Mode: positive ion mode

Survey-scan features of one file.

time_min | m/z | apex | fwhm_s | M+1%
18.45 | 114.969 | 3.1e1 | 5 | -
18.46 | 363.795 | 1.2e1 | 6 | -
18.47 | 139.965 | 3.9e1 | 20 | -
18.48 | 117.932 | 2.4e1 | 4 | -
18.48 | 135.947 | 1.5e1 | 3 | -
18.49 | 246.864 | 2.8e1 | 10 | -
18.49 | 263.867 | 2.6e1 | 6 | -
18.49 | 142.960 | 3.9e1 | 20 | -
18.49 | 118.943 | 3.3e1 | 8 | -
18.50 | 114.964 | 2.1e1 | 3 | -
18.50 | 107.952 | 1.3e1 | 11 | -
18.51 | 112.958 | 1.5e1 | 6 | -
18.51 | 100.934 | 1.3e1 | 6 | -
18.52 | 159.968 | 2.8e1 | 5 | -
18.53 | 182.974 | 3.1e1 | 4 | -
18.54 | 111.963 | 1.2e1 | 5 | -
18.54 | 414.734 | 1.7e1 | 5 | -
18.56 | 149.951 | 1.0e1 | 7 | -
18.58 | 156.972 | 1.5e1 | 4 | -
18.59 | 338.835 | 2.3e1 | 7 | -
18.60 | 154.976 | 1.7e1 | 5 | -
18.61 | 112.953 | 1.3e1 | 4 | -
18.63 | 193.916 | 2.9e1 | 6 | -
18.63 | 159.965 | 2.8e1 | 7 | -
18.65 | 182.970 | 1.7e1 | 5 | -
18.67 | 258.884 | 3.4e1 | 5 | -
18.68 | 100.930 | 1.5e1 | 5 | -
18.69 | 101.963 | 1.1e1 | 3 | -
18.70 | 128.950 | 4.5e1 | 12 | -
18.70 | 145.933 | 4.2e1 | 5 | -
18.70 | 118.944 | 4.0e1 | 7 | -
18.70 | 186.958 | 3.4e1 | 4 | -
18.71 | 163.942 | 1.2e1 | 7 | -
18.72 | 159.968 | 2.1e1 | 15 | -
18.75 | 130.966 | 5.6e1 | 22 | 7
18.76 | 143.957 | 3.8e1 | 12 | -
18.76 | 100.928 | 1.3e1 | 3 | -
18.80 | 146.935 | 2.2e1 | 5 | -
18.82 | 117.937 | 3.4e1 | 8 | -
18.83 | 139.963 | 2.5e1 | 4 | -
18.86 | 246.860 | 1.5e1 | 5 | -
18.87 | 135.943 | 2.7e1 | 12 | 11
18.91 | 112.959 | 1.1e1 | 3 | -
18.93 | 186.955 | 3.0e1 | 7 | -
18.95 | 139.963 | 2.2e1 | 5 | -
18.96 | 128.951 | 4.6e1 | 20 | -
18.98 | 107.950 | 2.2e1 | 13 | -
18.98 | 408.789 | 1.0e1 | 4 | -
19.01 | 143.958 | 3.6e1 | 13 | -
19.03 | 262.855 | 1.2e1 | 6 | -
19.03 | 193.916 | 1.5e1 | 11 | -
19.03 | 163.939 | 1.4e1 | 6 | -
19.04 | 118.941 | 4.5e1 | 61 | -
19.05 | 143.955 | 2.6e1 | 3 | -
19.05 | 112.954 | 1.4e1 | 4 | -
19.08 | 145.929 | 4.3e1 | 13 | -
19.14 | 100.935 | 1.0e1 | 5 | -
19.17 | 182.959 | 1.3e1 | 7 | -
19.18 | 142.959 | 1.7e1 | 9 | -
19.19 | 117.933 | 3.7e1 | 33 | -
19.22 | 145.930 | 4.9e1 | 13 | -
19.22 | 186.957 | 2.9e1 | 4 | -
19.23 | 128.954 | 3.4e1 | 4 | -
19.23 | 107.947 | 1.6e1 | 6 | -
19.27 | 193.920 | 1.0e1 | 4 | -
19.28 | 142.963 | 1.8e1 | 7 | -
19.30 | 107.955 | 1.5e1 | 7 | -
19.32 | 100.932 | 1.4e1 | 6 | -
19.33 | 135.945 | 3.5e1 | 27 | -
19.36 | 143.958 | 3.4e1 | 3 | -
19.37 | 142.959 | 2.1e1 | 6 | -
19.40 | 186.955 | 2.1e1 | 5 | -
19.42 | 159.965 | 1.2e1 | 4 | -
19.43 | 117.937 | 3.5e1 | 6 | -
